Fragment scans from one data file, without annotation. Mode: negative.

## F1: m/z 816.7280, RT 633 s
• 84.9101|0.65
• 112.1048|0.66
• 189.9014|0.70
• 243.7894|1.00
• 264.9597|0.71
• 568.7320|0.75
• 806.3704|0.83

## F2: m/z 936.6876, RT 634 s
• 125.0068|0.83
• 263.0676|1.00
• 277.1045|0.91
• 363.4332|0.95

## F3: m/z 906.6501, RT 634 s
• 78.9588|0.35
• 96.9696|1.00

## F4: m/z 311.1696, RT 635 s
• 91.3164|0.04
• 183.0128|0.03
• 311.1691|1.00

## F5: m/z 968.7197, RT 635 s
• 87.8827|0.39
• 96.9695|0.68
• 176.9371|0.46
• 194.9465|0.65
• 223.0123|0.44
• 231.2257|0.50
• 351.9992|0.44
• 420.6908|0.46
• 475.8474|0.46
• 478.8333|0.55
• 576.8094|1.00

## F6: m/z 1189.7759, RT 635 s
• 152.9959|1.00
• 153.9782|0.02
• 171.0073|0.04
• 279.2326|0.39
• 281.2486|0.52
• 360.1773|0.03
• 415.2252|0.10
• 417.2404|0.09
• 435.2520|0.29
• 658.2613|0.03
• 697.4846|0.13
• 753.5094|0.03
• 926.7376|0.03
• 1189.7705|0.42

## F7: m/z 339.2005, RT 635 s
• 69.8840|0.02
• 78.9586|0.03
• 102.1260|0.02
• 317.3023|0.03
• 339.2002|1.00

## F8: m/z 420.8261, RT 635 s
• 54.1960|0.10
• 62.4921|0.12
• 64.7954|0.13
• 80.9651|1.00
• 83.6656|0.13
• 88.4522|0.15
• 91.3169|0.87
• 97.6698|0.13

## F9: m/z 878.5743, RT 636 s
• 96.9696|0.02
• 305.2494|0.04
• 333.2803|1.00
• 446.3061|0.02
• 464.3157|0.07
• 780.5972|0.23

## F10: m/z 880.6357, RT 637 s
• 78.9588|0.34
• 96.9697|1.00
• 333.2791|0.08
• 334.2835|0.09
• 335.2870|0.03
• 782.6010|0.03

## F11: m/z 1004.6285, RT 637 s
• 78.9586|0.18
• 96.9697|1.00
• 176.9361|0.35
• 194.9460|0.16
• 223.0756|0.09
• 544.7772|0.10
• 751.2628|0.09

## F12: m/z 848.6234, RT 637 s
• 96.9698|0.06
• 194.9472|0.06
• 238.9235|0.05
• 259.2436|0.07
• 303.2338|1.00
• 333.2811|0.09
• 347.4170|0.06
• 365.3430|0.54
• 420.8251|0.07
• 438.8354|0.07
• 440.0690|0.07
• 456.8469|0.31
• 509.7561|0.05
• 542.8329|0.06
• 562.3914|0.07
• 608.2489|0.05
• 622.3339|0.05
• 695.5532|0.06

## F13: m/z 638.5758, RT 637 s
• 57.0106|0.76
• 57.0137|0.67
• 137.1618|0.88
• 162.0184|0.82
• 359.3095|1.00

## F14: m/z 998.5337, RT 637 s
• 96.9697|0.17
• 116.0336|0.04
• 333.2440|0.07
• 333.2810|1.00
• 464.3165|0.05
• 477.6929|0.04
• 490.0297|0.04
• 689.5704|0.04
• 780.5922|0.33
• 814.8814|0.05
• 900.5513|0.09
• 935.3083|0.04

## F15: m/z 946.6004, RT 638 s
• 72.9196|0.07
• 303.2336|1.00
• 365.3417|0.39
• 477.0901|0.06
• 848.6222|0.36

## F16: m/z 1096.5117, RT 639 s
• 91.0941|0.08
• 96.9696|0.09
• 142.1134|0.09
• 198.9183|0.11
• 216.9285|0.17
• 274.2470|0.08
• 305.2424|0.10
• 333.2806|1.00
• 381.0607|0.12
• 424.4407|0.11
• 461.4323|0.10
• 464.3058|0.09
• 780.5909|0.46
• 900.5536|0.60

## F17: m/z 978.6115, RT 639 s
• 78.9588|0.28
• 96.9697|1.00
• 176.9362|0.35
• 194.9465|0.21
• 240.7989|0.05
• 241.8587|0.06
• 461.5375|0.06
• 550.6962|0.05
• 574.1862|0.05

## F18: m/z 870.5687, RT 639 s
• 78.9586|0.18
• 96.9696|0.07
• 152.9959|0.19
• 279.2331|0.15
• 281.2487|1.00
• 283.2629|0.08
• 309.2803|0.18
• 311.2948|0.40
• 339.3274|0.08
• 365.3445|0.05
• 367.3573|0.33
• 460.8185|0.08
• 478.8292|0.07
• 503.3495|0.08
• 576.8057|0.06
• 772.5869|0.36
• 783.5913|0.18
• 787.7559|0.05

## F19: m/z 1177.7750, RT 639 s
• 96.9695|0.12
• 152.9958|1.00
• 176.9749|0.09
• 267.2334|0.10
• 281.2480|0.16
• 403.2239|0.13
• 600.2729|0.11
• 697.5247|0.11
• 713.4005|0.12
• 1177.7845|0.16

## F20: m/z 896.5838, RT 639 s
• 87.0247|0.02
• 112.9855|0.04
• 165.1543|0.03
• 266.7374|0.03
• 281.2489|1.00
• 309.2816|0.04
• 337.3117|0.34
• 798.6090|0.31
• 859.2242|0.04

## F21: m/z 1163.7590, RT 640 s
• 96.9696|0.10
• 146.9734|0.10
• 152.9957|1.00
• 205.1248|0.13
• 253.2155|0.12
• 281.2494|0.46
• 353.0976|0.10
• 395.2135|0.11
• 435.2512|0.15
• 563.3299|0.11
• 577.1218|0.11
• 601.9953|0.11
• 873.8970|0.11
• 999.1987|0.17
• 1163.7531|0.43

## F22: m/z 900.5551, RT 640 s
• 70.9767|0.08
• 75.9056|0.08
• 168.1605|0.08
• 333.2791|1.00
• 357.3410|0.08
• 396.6894|0.09
• 407.4757|0.11
• 411.0894|0.09
• 460.4437|0.10
• 590.7618|0.09
• 719.4949|0.08
• 726.2697|0.09
• 780.6067|0.22
• 882.5181|0.09

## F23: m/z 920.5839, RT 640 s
• 96.9697|0.07
• 303.2332|1.00
• 335.2677|0.05
• 339.3289|0.51
• 355.0886|0.04
• 421.3030|0.06
• 738.6350|0.05
• 822.6083|0.32

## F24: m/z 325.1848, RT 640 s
• 90.0517|0.01
• 183.0119|0.01
• 325.1845|1.00

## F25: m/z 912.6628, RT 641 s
• 78.9586|0.20
• 96.9695|1.00
• 104.0633|0.05
• 124.8627|0.06
• 183.0503|0.06
• 245.8679|0.04
• 389.9783|0.05
• 412.9086|0.05
• 597.8669|0.06
• 875.8404|0.06

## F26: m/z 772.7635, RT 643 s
• 78.9589|0.13
• 96.9697|0.18
• 117.0305|0.11
• 183.8182|0.09
• 281.2483|0.23
• 309.2791|0.13
• 311.2964|0.20
• 323.2839|0.13
• 371.0228|0.11
• 424.7963|0.49
• 442.8065|1.00
• 460.8194|0.51
• 478.8284|0.58
• 522.7711|0.21
• 539.9792|0.11
• 558.7957|0.20
• 576.8036|0.13
• 693.1229|0.12

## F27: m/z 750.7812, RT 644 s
• 96.9694|0.33
• 97.9446|0.07
• 155.0408|0.08
• 176.9358|0.09
• 194.9469|0.35
• 216.9287|0.16
• 259.2249|0.09
• 300.8688|0.08
• 318.8772|0.12
• 402.8149|0.15
• 420.8255|0.62
• 438.8359|0.45
• 456.8475|1.00
• 535.2057|0.08
• 536.4155|0.08
• 539.0841|0.10
• 541.5886|0.08
• 587.7773|0.08

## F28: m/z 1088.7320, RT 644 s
• 78.9588|0.40
• 96.9697|1.00
• 105.9130|0.03
• 138.1219|0.03
• 193.1194|0.03
• 367.3584|0.04
• 506.9092|0.03
• 554.2047|0.04
• 618.5723|0.04

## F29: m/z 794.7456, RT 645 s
• 65.9315|0.51
• 96.9700|0.85
• 355.1587|0.57
• 374.1286|0.54
• 379.7430|0.58
• 459.4265|0.63
• 464.7909|0.76
• 518.5935|0.67
• 544.7560|1.00

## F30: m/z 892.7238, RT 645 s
• 69.9739|0.50
• 90.9231|0.68
• 96.9696|0.74
• 225.9482|0.63
• 308.1273|0.63
• 339.8750|0.78
• 370.0827|0.61
• 457.0247|0.65
• 598.7852|1.00
• 599.2259|0.74
• 668.2006|0.68
• 692.4173|0.67
• 778.3792|0.75
• 859.4219|0.66

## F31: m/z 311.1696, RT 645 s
• 183.0124|0.03
• 278.3240|0.01
• 311.1693|1.00

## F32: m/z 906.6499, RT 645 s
• 78.9588|0.37
• 95.8816|0.03
• 96.9696|1.00
• 115.1520|0.03
• 134.9530|0.03
• 194.9483|0.03
• 705.3151|0.04
• 855.7384|0.04

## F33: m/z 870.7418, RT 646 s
• 78.9587|0.25
• 96.9695|0.10
• 108.9980|0.05
• 112.1295|0.05
• 152.9959|0.40
• 194.9466|0.08
• 256.0107|0.06
• 279.2325|0.29
• 281.2471|0.07
• 316.7531|0.06
• 367.3584|1.00
• 368.3536|0.06
• 442.8088|0.07
• 478.8265|0.11
• 503.3495|0.36
• 521.3602|0.10
• 576.8044|0.28
• 783.5934|0.33

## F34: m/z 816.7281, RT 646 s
• 120.1070|0.83
• 144.9669|0.92
• 154.8215|0.85
• 381.8501|0.81
• 397.2687|0.84
• 414.8094|0.89
• 539.2786|1.00
• 607.3816|0.88

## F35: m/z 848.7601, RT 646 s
• 106.8886|0.21
• 176.9357|0.31
• 194.9478|0.39
• 279.7934|0.23
• 420.8216|0.31
• 456.8475|1.00
• 696.3189|0.28

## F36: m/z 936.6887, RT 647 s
• 73.0085|0.66
• 88.9711|0.51
• 96.9695|1.00
• 174.0599|0.55
• 207.9890|0.64
• 309.9673|0.63
• 313.8476|0.62
• 394.0279|0.63
• 402.1714|0.71
• 643.7890|0.64

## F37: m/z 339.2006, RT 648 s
• 63.2665|0.02
• 73.1309|0.02
• 76.6280|0.02
• 220.9827|0.03
• 229.5666|0.03
• 339.2003|1.00

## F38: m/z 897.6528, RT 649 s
• 78.9588|0.27
• 96.9696|1.00
• 194.9489|0.07
• 298.7965|0.06
• 311.6675|0.05
• 513.8194|0.06
• 543.7516|0.07
• 548.8951|0.08
• 618.8403|0.06
• 785.6611|0.07
• 851.8320|0.07
• 867.8715|0.06

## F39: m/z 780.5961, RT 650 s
• 70.9088|0.04
• 96.9696|0.07
• 112.9356|0.04
• 177.9935|0.04
• 305.2492|1.00
• 310.1898|0.04
• 372.2670|0.04
• 421.8461|0.04
• 492.3428|0.07
• 624.1058|0.05
• 694.2384|0.06
• 780.5932|0.08

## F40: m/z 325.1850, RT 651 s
• 91.3245|0.04
• 183.0124|0.02
• 325.1846|1.00

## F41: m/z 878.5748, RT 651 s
• 78.9586|0.05
• 96.9701|0.04
• 174.8161|0.03
• 176.9363|0.04
• 233.8729|0.03
• 305.2493|1.00
• 360.2345|0.03
• 492.3461|0.05
• 542.2466|0.04
• 553.3274|0.03
• 780.6010|0.24
• 818.6886|0.12

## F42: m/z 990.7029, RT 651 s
• 96.9694|1.00
• 100.0833|0.61
• 176.9357|0.74
• 544.7534|0.95
• 598.7942|0.92

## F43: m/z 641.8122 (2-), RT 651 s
• 91.0351|0.09
• 96.9696|0.67
• 106.3684|0.10
• 121.2405|0.10
• 129.7575|0.09
• 176.9361|0.46
• 194.9468|1.00
• 214.4434|0.10
• 216.9281|0.21
• 336.8901|0.12
• 398.1666|0.11
• 544.7581|0.18
• 562.7671|0.37
• 598.7894|0.35
• 696.7640|0.36

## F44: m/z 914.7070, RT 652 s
• 79.8926|0.43
• 84.9914|0.44
• 96.9697|0.44
• 137.9270|0.51
• 159.9967|0.49
• 291.1050|0.54
• 620.7719|1.00
• 646.7078|0.54

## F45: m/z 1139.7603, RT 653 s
• 78.9587|0.21
• 87.0124|0.12
• 96.9696|0.18
• 152.9961|1.00
• 185.0637|0.12
• 194.9481|0.14
• 255.2326|0.26
• 273.1694|0.13
• 326.3195|0.12
• 409.2368|0.18
• 541.0637|0.13
• 593.5532|0.16
• 621.9317|0.16
• 765.3229|0.15
• 1139.7560|0.25

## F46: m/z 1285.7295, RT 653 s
• 135.9644|0.05
• 152.9956|0.38
• 182.8039|0.05
• 229.9799|0.04
• 255.2329|0.22
• 281.2486|0.21
• 391.2271|0.06
• 518.4860|0.06
• 538.3813|0.05
• 593.2264|0.06
• 637.1385|0.06
• 776.0447|0.05
• 831.4572|0.11
• 1094.7507|0.06
• 1187.7545|1.00

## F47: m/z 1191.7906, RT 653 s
• 111.9789|0.05
• 132.8456|0.05
• 152.9959|1.00
• 180.1094|0.05
• 275.7535|0.07
• 281.2491|0.90
• 417.2408|0.10
• 435.2514|0.33
• 699.4999|0.12
• 1191.7920|0.43

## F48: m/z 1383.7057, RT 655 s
• 152.9958|0.30
• 153.0197|0.07
• 343.0688|0.07
• 568.9396|0.08
• 583.2662|0.09
• 593.2239|0.12
• 762.2210|0.08
• 831.4555|0.10
• 901.7503|0.08
• 1187.7533|1.00
• 1371.2184|0.08

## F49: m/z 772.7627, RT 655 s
• 60.8996|0.10
• 80.0089|0.11
• 87.9831|0.13
• 96.9693|0.25
• 98.9892|0.12
• 164.9383|0.12
• 194.9471|0.21
• 216.9286|0.12
• 329.7136|0.14
• 424.7982|0.18
• 442.8104|1.00
• 460.8199|0.63
• 478.8286|0.61
• 558.7940|0.20

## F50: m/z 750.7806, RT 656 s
• 96.9697|0.34
• 176.9356|0.31
• 194.9470|0.16
• 216.9291|0.13
• 243.9994|0.09
• 247.0829|0.09
• 318.8754|0.12
• 336.8828|0.15
• 342.1143|0.10
• 367.7797|0.09
• 420.8241|0.63
• 438.8372|0.45
• 456.8452|1.00
• 492.8936|0.09

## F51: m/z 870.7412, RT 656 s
• 62.9170|0.48
• 79.9375|0.51
• 96.9698|0.67
• 168.1468|0.55
• 176.9367|0.73
• 194.9477|0.59
• 238.2703|0.54
• 242.9133|0.59
• 298.3379|0.59
• 460.8150|1.00
• 478.8304|0.83
• 505.9394|0.67
• 576.8057|0.91
• 626.7739|0.63

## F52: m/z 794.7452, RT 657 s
• 96.9693|0.81
• 108.9811|0.53
• 166.8770|0.61
• 169.1117|0.58
• 194.9478|0.53
• 239.8095|0.53
• 388.1512|0.60
• 526.7444|1.00

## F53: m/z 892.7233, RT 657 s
• 111.8947|0.39
• 167.9446|0.45
• 172.0590|0.47
• 176.9353|0.46
• 258.2538|0.45
• 336.4179|0.50
• 526.7423|0.52
• 543.6169|0.41
• 544.7573|0.71
• 598.7905|1.00
• 870.0786|0.57

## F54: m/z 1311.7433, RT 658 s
• 93.9732|0.05
• 96.9692|0.06
• 111.1125|0.05
• 152.9960|0.51
• 281.2498|0.43
• 445.0172|0.06
• 464.5098|0.06
• 593.2297|0.09
• 682.3004|0.07
• 857.4684|0.07
• 1213.7681|1.00
• 1216.9443|0.07

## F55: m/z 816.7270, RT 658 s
• 91.3165|1.00
• 92.9743|0.27
• 154.5604|0.27
• 382.5817|0.28
• 553.6416|0.34

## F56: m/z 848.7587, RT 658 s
• 68.0229|0.12
• 96.9696|0.17
• 194.9464|0.31
• 223.0312|0.14
• 247.7206|0.16
• 438.8351|0.20
• 456.8466|1.00
• 463.8489|0.14

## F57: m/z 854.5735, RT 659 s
• 72.8764|0.06
• 111.0462|0.05
• 231.0098|0.07
• 281.2491|0.12
• 309.2806|1.00
• 340.3967|0.07
• 464.3169|0.11
• 477.0589|0.07
• 668.7059|0.07
• 756.5947|0.34

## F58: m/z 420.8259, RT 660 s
• 80.9649|1.00
• 119.9790|0.25
• 318.8116|0.23
• 414.9384|0.22

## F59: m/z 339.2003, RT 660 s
• 96.9698|0.03
• 302.8712|0.03
• 339.2000|1.00

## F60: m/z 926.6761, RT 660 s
• 78.9588|0.38
• 96.9696|1.00
• 244.9648|0.02

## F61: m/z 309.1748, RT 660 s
• 90.9864|0.03
• 96.9601|0.07
• 122.0939|0.03
• 309.1756|1.00

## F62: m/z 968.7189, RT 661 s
• 122.0500|0.22
• 159.9111|0.23
• 176.9367|0.23
• 211.9531|0.27
• 301.1623|0.22
• 353.7453|0.22
• 460.8148|0.32
• 478.8247|0.23
• 514.9666|0.27
• 576.8067|1.00

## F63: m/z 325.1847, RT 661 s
• 107.0380|0.01
• 109.0142|0.01
• 144.0825|0.01
• 183.0124|0.02
• 216.8380|0.01
• 325.1845|1.00

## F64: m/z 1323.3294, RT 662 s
• 148.9289|0.52
• 165.0410|1.00
• 167.1881|0.42
• 214.0100|0.44
• 223.0285|0.97
• 245.8313|0.46
• 248.1430|0.48
• 373.4406|0.49
• 599.8279|0.56
• 650.1224|0.61

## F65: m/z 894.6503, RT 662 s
• 78.0848|0.04
• 78.9587|0.33
• 93.1171|0.04
• 96.9696|1.00
• 97.0861|0.05
• 132.9065|0.05
• 153.8050|0.04
• 692.8472|0.05
• 795.1931|0.05

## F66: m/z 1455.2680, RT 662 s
• 226.9966|0.79
• 301.0163|1.00
• 357.2373|0.55
• 375.0332|0.68
• 419.1605|0.52
• 519.5150|0.51
• 592.0623|0.55
• 707.3961|0.62

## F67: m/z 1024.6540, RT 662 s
• 78.9588|0.28
• 96.9697|1.00
• 176.9367|0.11
• 194.9463|0.07
• 196.1087|0.05
• 306.0174|0.06
• 542.4445|0.06
• 636.5377|0.06
• 759.2010|0.07

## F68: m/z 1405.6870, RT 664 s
• 117.9572|0.12
• 152.9957|0.15
• 593.2314|0.14
• 1088.6705|0.14
• 1187.7504|1.00

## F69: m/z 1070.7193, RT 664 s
• 78.9589|0.40
• 96.9696|1.00
• 293.3266|0.02
• 300.6762|0.02
• 676.9576|0.03
• 782.3187|0.03

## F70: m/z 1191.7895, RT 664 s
• 96.9696|0.03
• 152.9959|1.00
• 171.0065|0.03
• 281.2489|0.86
• 417.2417|0.18
• 435.2520|0.38
• 491.2761|0.02
• 571.2468|0.03
• 699.4991|0.20
• 1191.7888|0.35

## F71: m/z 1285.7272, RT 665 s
• 104.8734|0.05
• 129.8699|0.05
• 152.9960|0.34
• 255.2304|0.17
• 281.2483|0.31
• 349.9280|0.06
• 352.7211|0.05
• 463.7661|0.06
• 562.5080|0.07
• 724.3303|0.05
• 759.0202|0.05
• 831.4489|0.10
• 1187.7583|1.00

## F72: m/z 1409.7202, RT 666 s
• 115.1508|0.05
• 152.9959|0.08
• 281.2492|0.32
• 300.8672|0.10
• 318.8763|0.07
• 400.0292|0.06
• 682.9398|0.07
• 762.8173|0.06
• 822.0326|0.07
• 849.8657|0.07
• 1031.0282|0.07
• 1191.7555|0.08
• 1209.8715|0.07
• 1213.7673|1.00

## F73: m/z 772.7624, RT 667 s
• 87.8872|0.12
• 96.9698|0.23
• 151.1548|0.12
• 176.9363|0.18
• 194.9456|0.17
• 424.7949|0.56
• 424.8515|0.14
• 442.8065|1.00
• 460.8173|0.65
• 478.8279|0.75
• 576.8036|0.18
• 723.2791|0.14

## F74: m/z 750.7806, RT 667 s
• 78.9590|0.08
• 96.9697|0.28
• 173.8816|0.08
• 174.8524|0.07
• 176.9369|0.13
• 194.9475|0.29
• 206.1216|0.07
• 216.9287|0.15
• 318.8771|0.14
• 336.8854|0.11
• 351.2068|0.07
• 399.9366|0.08
• 402.8156|0.12
• 405.7388|0.07
• 420.8255|0.45
• 438.8360|0.43
• 456.8464|1.00
• 487.2882|0.08

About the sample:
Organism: Homo sapiens
Instrument: Thermo Q Exactive Orbitrap
Preparation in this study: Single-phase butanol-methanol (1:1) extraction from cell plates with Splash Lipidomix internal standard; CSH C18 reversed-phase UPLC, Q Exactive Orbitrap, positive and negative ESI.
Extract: butanol-methanol (1:1)
Material: LNCaP AI cells
Strain: LNCaP AI
Method: negative polarity, reversed-phase C18
This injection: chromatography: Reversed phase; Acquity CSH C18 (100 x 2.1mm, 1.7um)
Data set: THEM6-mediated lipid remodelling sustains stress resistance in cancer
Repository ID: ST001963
